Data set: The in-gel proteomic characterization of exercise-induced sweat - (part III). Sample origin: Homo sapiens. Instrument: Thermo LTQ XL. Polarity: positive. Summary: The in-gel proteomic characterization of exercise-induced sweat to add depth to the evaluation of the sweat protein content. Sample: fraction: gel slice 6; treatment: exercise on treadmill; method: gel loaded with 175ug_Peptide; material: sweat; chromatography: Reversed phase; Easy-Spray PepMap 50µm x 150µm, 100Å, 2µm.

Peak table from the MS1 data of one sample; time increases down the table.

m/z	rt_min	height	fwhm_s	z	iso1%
542.259	22.96	5.6e3	37	-	-
365.219	22.96	4.8e3	37	-	-
914.470	22.96	3.3e3	37	-	-
1067.547	23.11	2.8e4	79	1	53
621.304	23.11	1.2e4	37	-	-
1069.524	23.11	7.9e3	46	-	-
1158.507	23.11	7.2e3	50	-	-
447.185	23.11	4.4e3	93	-	-
699.350	23.11	3.8e3	164	-	-
819.283	23.11	3.8e3	244	-	-
419.995	23.11	2.3e3	138	-	-
459.006	23.41	6.1e3	50	-	-
421.059	23.70	4.3e4	61	-	-
709.733	23.70	4.3e4	43	2	57
1372.551	23.70	4.2e4	52	1	54
733.228	23.70	4.1e4	52	1	22
599.231	23.70	4.1e4	33	-	-
742.344	23.70	4.0e4	43	1	55
1021.339	23.70	4.0e4	43	1	35
547.228	23.70	3.7e4	60	-	-
804.266	23.70	3.7e4	24	-	-
1074.436	23.70	3.5e4	60	-	-
871.362	23.70	3.4e4	43	-	-
1001.436	23.70	3.3e4	61	1	42
694.719	23.70	3.3e4	43	-	-
438.198	23.70	3.3e4	52	-	-
826.340	23.70	3.1e4	24	-	-
373.082	23.70	3.1e4	60	-	-
689.239	23.70	3.1e4	60	-	-
1422.506	23.70	3.1e4	43	-	-
380.191	23.70	2.9e4	69	-	-
399.235	23.70	2.8e4	69	-	-
1448.422	23.70	2.8e4	33	-	-
727.220	23.70	2.7e4	33	-	-
758.277	23.70	2.7e4	52	-	-
732.700	23.70	2.5e4	24	-	-
1149.467	23.70	2.5e4	43	-	-
683.223	23.70	2.5e4	43	2	64
417.126	23.70	2.4e4	43	-	-
601.192	23.70	2.3e4	33	-	-
883.360	23.70	2.2e4	52	-	-
834.325	23.70	2.2e4	43	-	-
735.204	23.70	2.2e4	52	-	-
1254.609	23.70	2.2e4	61	1	82
964.486	23.70	2.2e4	52	1	59
770.368	23.70	2.1e4	69	-	-
443.086	23.70	2.1e4	33	-	-
976.387	23.70	2.0e4	60	-	-
949.352	23.70	1.9e4	52	-	-
450.181	23.70	1.9e4	43	-	-
722.746	23.70	1.8e4	87	-	-
368.193	23.70	1.8e4	52	-	-
784.341	23.70	1.7e4	52	-	-
646.196	23.70	1.6e4	52	-	-
1354.542	23.70	1.6e4	78	1	103
743.189	23.70	1.6e4	43	-	-
808.309	23.70	1.6e4	60	-	-
648.254	23.70	1.5e4	60	-	-
787.346	23.70	1.5e4	127	-	-
818.281	23.70	1.4e4	61	-	-
459.036	23.70	1.3e4	61	-	-
1388.545	23.70	1.2e4	69	-	-
695.203	23.70	1.1e4	69	-	-
698.370	23.70	1.0e4	287	-	-
647.181	23.70	9.3e3	43	-	-
407.139	23.70	9.3e3	78	-	-
836.292	23.83	4.9e4	33	-	-
1215.476	23.83	4.8e4	43	1	72
505.190	23.83	4.7e4	60	-	-
730.283	23.83	4.6e4	52	1	26
999.356	23.83	4.4e4	43	1	45
369.177	23.83	4.4e4	52	-	-
553.225	23.83	4.2e4	43	-	-
676.388	23.83	4.1e4	61	1	31
1113.398	23.83	4.0e4	52	-	-
687.721	23.83	4.0e4	33	-	-
581.275	23.83	3.9e4	52	-	-
439.182	23.83	3.8e4	43	-	-
702.254	23.83	3.8e4	69	2	64
529.207	23.83	3.6e4	52	-	-
713.256	23.83	3.6e4	52	-	-
930.399	23.83	3.4e4	69	1	58
724.210	23.83	3.4e4	33	-	-
374.066	23.83	3.3e4	69	-	-
359.193	23.83	3.3e4	60	-	-
1043.391	23.83	3.3e4	52	-	-
1003.397	23.83	3.1e4	33	-	-
458.170	23.83	2.9e4	52	-	-
478.175	23.83	2.9e4	33	-	-
843.367	23.83	2.8e4	43	-	-
590.224	23.83	2.7e4	52	-	-
477.195	23.83	2.7e4	52	-	-
712.743	23.83	2.5e4	60	1	28
488.108	23.83	2.5e4	43	-	-
371.102	23.83	2.5e4	52	-	-
1176.463	23.83	2.4e4	60	1	63
615.464	23.83	2.3e4	52	-	-
418.212	23.83	2.3e4	43	-	-
1107.386	23.83	2.3e4	43	-	-
414.181	23.83	2.2e4	43	-	-
598.245	23.83	2.2e4	52	-	-
950.335	23.83	2.1e4	60	-	-
1336.489	23.83	2.1e4	25	-	-
570.252	23.83	2.1e4	69	-	-
821.292	23.83	2.1e4	35	-	-
738.714	23.83	2.0e4	69	2	80
750.255	23.83	2.0e4	43	-	-
484.204	23.83	2.0e4	69	-	-
1454.471	23.83	1.9e4	43	-	-
606.238	23.83	1.9e4	43	-	-
721.264	23.83	1.9e4	44	-	-
769.301	23.83	1.9e4	43	-	-
884.328	23.83	1.8e4	52	-	-
484.068	23.83	1.8e4	61	-	-
816.356	23.83	1.8e4	60	-	-
1438.468	23.83	1.8e4	43	-	-
1047.423	23.83	1.8e4	52	-	-
408.118	23.83	1.7e4	33	-	-
764.283	23.83	1.6e4	52	-	-
703.240	23.83	1.6e4	78	2	98
906.309	23.83	1.6e4	69	-	-
428.214	23.83	1.6e4	52	-	-
578.242	23.83	1.5e4	60	-	-
416.124	23.83	1.5e4	52	-	-
713.692	23.83	1.5e4	52	-	-
543.241	23.83	1.5e4	69	-	-
593.329	23.83	1.5e4	69	-	-
455.225	23.83	1.4e4	52	-	-
1057.408	23.83	1.4e4	44	-	-
770.276	23.83	1.3e4	87	-	-
428.196	23.83	1.3e4	52	-	-
359.156	23.83	1.3e4	96	-	-
751.290	23.83	1.2e4	60	-	-
1102.430	23.83	1.2e4	78	-	-
506.119	23.83	1.1e4	60	-	-
362.186	23.83	1.1e4	60	-	-
490.266	23.83	1.0e4	52	-	-
363.097	23.83	1.0e4	44	-	-
393.177	23.83	8.9e3	69	-	-
445.018	23.83	7.2e3	133	-	-
413.167	23.83	6.4e3	124	-	-
1207.509	23.97	4.9e4	45	-	-
487.124	23.97	2.8e4	43	-	-
657.284	23.97	2.5e4	69	-	-
695.706	23.97	2.2e4	43	-	-
730.729	23.97	1.9e4	69	-	-
495.217	23.97	1.9e4	52	-	-
686.780	23.97	1.9e4	52	-	-
1102.484	23.97	1.8e4	60	-	-
680.241	23.97	1.7e4	52	-	-
442.103	23.97	1.6e4	69	-	-
690.730	23.97	1.5e4	79	2	51
411.188	23.97	1.4e4	52	-	-
390.108	23.97	1.4e4	60	-	-
581.221	23.97	1.3e4	44	-	-
532.153	23.97	1.2e4	52	-	-
474.183	23.97	1.0e4	52	-	-
708.140	23.97	9.3e3	87	-	-
1128.529	23.97	9.1e3	61	-	-
484.186	23.97	8.7e3	78	-	-
763.348	24.12	2.4e4	208	-	-
735.706	24.12	1.7e4	61	-	-
479.159	24.12	7.7e3	97	-	-
720.672	24.12	7.5e3	45	-	-
555.187	24.12	7.4e3	78	-	-
696.780	24.28	2.0e4	45	-	-
711.244	24.28	1.2e4	71	-	-
724.234	24.28	8.0e3	44	-	-
686.244	24.28	6.3e3	151	-	-
680.287	24.43	2.7e4	35	-	-
736.205	24.57	6.2e3	45	-	-
350.135	24.57	6.2e3	63	-	-
808.333	24.72	8.3e3	45	-	-
459.006	24.72	4.3e3	46	-	-
698.760	24.86	9.4e3	55	-	-
356.071	24.86	3.5e3	73	-	-
360.028	25.18	3.8e3	64	-	-
1040.386	25.33	2.9e4	76	-	-
874.500	25.33	1.4e4	36	1	29
739.257	25.33	1.1e4	45	-	-
1084.410	25.33	4.4e3	54	-	-
836.431	25.48	4.4e4	27	1	37
806.421	25.48	3.1e4	36	-	-
368.230	25.48	2.8e4	45	-	-
880.457	25.48	2.6e4	27	-	-
917.404	25.48	2.4e4	27	-	-
822.442	25.48	2.4e4	36	-	-
852.403	25.48	1.5e4	55	-	-
908.456	25.48	1.3e4	27	-	-
628.378	25.48	1.2e4	45	-	-
432.749	25.48	1.2e4	36	-	-
888.450	25.48	1.1e4	52	-	-
415.037	25.48	6.5e3	81	-	-
710.247	25.48	5.1e3	54	-	-
465.205	25.48	4.3e3	46	-	-
395.240	25.48	3.5e3	36	-	-
648.279	25.48	3.1e3	63	-	-
359.193	25.63	3.5e4	54	-	-
803.435	25.63	1.1e4	50	-	-
725.431	25.63	1.0e4	67	-	-
418.996	25.63	5.9e3	108	-	-
400.985	25.63	4.4e3	73	-	-
1023.475	25.78	2.6e4	76	-	-
856.526	25.78	2.3e4	58	-	-
824.414	25.78	7.8e3	50	-	-
1173.407	25.78	7.0e3	45	-	-
375.164	25.93	2.2e4	27	-	-
1241.501	26.08	2.8e4	58	-	-
1369.502	26.08	1.6e4	49	1	81
902.338	26.08	7.9e3	94	-	-
629.329	26.20	4.8e4	40	1	37
379.232	26.20	4.6e4	49	1	16
1375.534	26.20	4.5e4	31	1	55
1503.718	26.20	4.4e4	22	1	104
861.231	26.20	4.3e4	67	1	48
1489.727	26.20	4.1e4	31	1	58
815.299	26.20	4.1e4	49	1	47
544.149	26.20	3.8e4	40	-	-
853.291	26.20	3.7e4	40	-	-
807.294	26.20	3.6e4	31	-	-
1540.663	26.20	3.5e4	31	-	-
785.312	26.20	3.4e4	76	-	-
1465.771	26.20	3.4e4	31	1	99
1518.682	26.20	3.3e4	31	1	147
738.343	26.20	3.3e4	40	-	-
1511.709	26.20	3.2e4	31	1	65
1525.698	26.20	3.2e4	22	1	56
764.291	26.20	3.1e4	49	1	41
626.291	26.20	3.0e4	31	-	-
999.487	26.20	3.0e4	31	-	-
858.253	26.20	2.8e4	31	-	-
1488.755	26.20	2.8e4	31	-	-
484.217	26.20	2.8e4	40	-	-
875.317	26.20	2.8e4	31	1	31
1017.366	26.20	2.6e4	40	1	51
1562.646	26.20	2.6e4	31	1	153
739.336	26.20	2.4e4	58	-	-
792.264	26.20	2.4e4	31	-	-
474.198	26.20	2.4e4	40	-	-
1510.738	26.20	2.3e4	22	-	-
428.182	26.20	2.3e4	22	-	-
923.275	26.20	2.2e4	76	-	-
822.319	26.20	2.2e4	22	-	-
806.285	26.20	2.2e4	76	-	-
587.282	26.20	2.2e4	49	-	-
929.293	26.20	2.2e4	85	1	56
1556.627	26.20	2.1e4	22	1	154
832.313	26.20	2.1e4	76	-	-
512.211	26.20	2.1e4	31	-	-
574.157	26.20	2.1e4	22	-	-
841.322	26.20	2.0e4	31	-	-
515.179	26.20	1.9e4	76	-	-
911.288	26.20	1.8e4	67	-	-
784.303	26.20	1.8e4	49	-	-
770.281	26.20	1.7e4	58	-	-
1045.457	26.20	1.7e4	67	1	97
969.260	26.20	1.7e4	49	-	-
769.297	26.20	1.6e4	67	-	-
528.176	26.20	1.6e4	31	-	-
367.234	26.20	1.5e4	31	-	-
1397.516	26.20	1.5e4	67	-	-
902.217	26.20	1.4e4	76	-	-
373.109	26.20	1.4e4	31	-	-
853.336	26.20	1.4e4	67	-	-
835.306	26.20	1.3e4	40	-	-
828.311	26.20	1.3e4	76	-	-
876.196	26.20	1.3e4	67	-	-
699.244	26.20	1.2e4	31	-	-
576.231	26.20	1.1e4	84	-	-
1083.410	26.20	1.1e4	103	-	-
721.226	26.20	1.1e4	67	-	-
477.232	26.20	1.0e4	58	-	-
1262.481	26.20	1.0e4	49	-	-
1394.506	26.20	9.8e3	40	-	-
615.464	26.20	9.2e3	40	-	-
775.833	26.20	8.5e3	49	-	-
813.285	26.20	6.9e3	58	-	-
917.305	26.32	3.6e4	67	1	32
754.308	26.32	3.5e4	58	-	-
740.320	26.32	2.9e4	49	-	-
870.505	26.32	2.7e4	58	1	60
715.378	26.32	2.5e4	40	1	47
821.316	26.32	2.5e4	40	-	-
841.226	26.32	2.5e4	49	-	-
867.249	26.32	2.4e4	76	1	32
859.277	26.32	2.3e4	49	-	-
870.541	26.32	2.1e4	41	-	-
877.203	26.32	2.0e4	49	-	-
846.255	26.32	2.0e4	67	-	-
783.308	26.32	1.9e4	40	-	-
369.177	26.32	1.9e4	49	-	-
791.301	26.32	1.8e4	67	-	-
401.214	26.32	1.7e4	40	-	-
665.286	26.32	1.7e4	40	-	-
509.169	26.32	1.7e4	40	-	-
1609.766	26.32	1.7e4	24	-	-
658.229	26.32	1.6e4	31	-	-
993.286	26.32	1.6e4	67	-	-
386.171	26.32	1.6e4	49	-	-
489.242	26.32	1.6e4	33	-	-
777.306	26.32	1.5e4	49	-	-
900.293	26.32	1.4e4	85	-	-
866.240	26.32	1.4e4	40	-	-
643.240	26.32	1.4e4	49	-	-
789.809	26.32	1.3e4	58	-	-
684.244	26.32	1.3e4	58	-	-
764.340	26.32	1.3e4	49	-	-
1533.689	26.32	1.3e4	31	-	-
837.296	26.32	1.2e4	49	-	-
496.234	26.32	1.1e4	85	-	-
935.311	26.32	1.1e4	40	-	-
818.288	26.32	1.0e4	49	-	-
942.224	26.32	9.4e3	68	-	-
516.154	26.32	9.1e3	50	-	-
552.175	26.32	8.8e3	40	-	-
898.195	26.32	8.3e3	85	-	-
819.340	26.32	7.9e3	49	-	-
487.162	26.32	7.3e3	67	-	-
717.366	26.45	1.7e4	58	-	-
860.222	26.45	1.1e4	49	-	-
1011.339	26.45	1.1e4	112	-	-
811.266	26.45	1.1e4	41	-	-
940.249	26.45	7.2e3	138	-	-
733.428	26.60	4.2e4	67	-	-
769.386	26.60	2.2e4	26	-	-
748.407	26.60	1.8e4	26	-	-
801.311	26.60	1.1e4	112	-	-
755.408	26.60	1.1e4	62	-	-
475.013	26.60	8.9e3	157	-	-
851.276	26.60	6.8e3	61	-	-
595.037	27.04	1.7e4	54	-	-
445.313	27.04	9.8e3	45	-	-
427.303	27.04	8.5e3	99	-	-
962.228	27.04	6.5e3	54	-	-
360.028	27.04	6.1e3	81	-	-
859.258	27.04	4.7e3	99	-	-
864.231	27.19	5.4e3	45	-	-
527.246	27.19	4.2e3	81	-	-
892.910	27.34	2.2e4	27	-	-
1052.402	27.34	1.3e4	36	-	-
418.995	27.34	8.3e3	190	-	-
481.204	27.34	7.3e3	63	-	-
429.089	27.34	6.7e3	275	-	-
438.198	27.34	5.6e3	81	-	-
413.167	27.64	4.4e3	72	-	-
1022.951	27.79	8.2e3	54	-	-
710.370	27.94	1.6e4	27	-	-
688.388	27.94	1.5e4	45	-	-
401.240	27.94	9.6e3	36	-	-
880.354	27.94	6.7e3	36	-	-
376.900	28.08	4.4e3	175	-	-
528.326	28.08	3.6e3	74	-	-
1028.451	28.54	1.9e4	46	1	45
799.311	28.54	2.9e3	65	-	-
811.309	28.70	4.4e3	55	-	-
391.129	28.86	6.4e3	46	-	-
370.883	28.86	2.4e3	101	-	-
764.325	29.01	3.3e3	46	-	-
513.278	29.16	4.1e4	27	-	-
541.273	29.16	3.7e4	27	1	24
670.316	29.16	3.4e4	27	1	24
642.321	29.16	3.3e4	27	1	17
470.236	29.16	2.8e4	27	1	18
871.405	29.16	2.3e4	27	2	79
442.241	29.16	2.0e4	27	-	-
798.374	29.16	1.8e4	27	-	-
452.225	29.16	1.5e4	27	-	-
775.384	29.16	1.4e4	27	-	-
770.379	29.16	1.3e4	27	-	-
922.453	29.16	1.2e4	27	-	-
647.324	29.16	1.1e4	27	-	-
389.240	29.16	9.8e3	27	-	-
879.386	29.16	9.4e3	27	2	112
887.372	29.16	9.3e3	45	-	-
882.397	29.16	8.6e3	27	-	-
573.271	29.16	8.2e3	55	-	-
518.282	29.16	7.6e3	45	-	-
425.214	29.16	7.4e3	27	-	-
405.177	29.16	7.4e3	46	-	-
387.167	29.16	6.8e3	27	-	-
883.886	29.16	6.5e3	27	-	-
387.152	29.16	6.3e3	27	-	-
898.364	29.16	5.3e3	37	-	-
386.215	29.16	4.8e3	45	-	-
717.366	29.16	4.2e3	37	-	-
891.869	29.16	3.5e3	37	-	-
756.354	29.31	1.4e4	55	-	-
735.377	29.31	1.2e4	55	-	-
400.985	29.47	5.1e3	300	-	-
682.892	29.47	2.4e3	175	-	-
997.943	29.92	4.7e4	29	2	89
1025.429	29.92	4.5e4	29	1	56
884.914	29.92	4.5e4	29	2	118
1427.650	29.92	4.4e4	29	1	59
1056.480	29.92	4.4e4	29	1	49
927.437	29.92	4.3e4	29	1	44
984.954	29.92	4.0e4	29	2	92
1044.405	29.92	3.9e4	29	2	75
390.210	29.92	3.8e4	46	-	-
1032.912	29.92	3.3e4	29	2	166
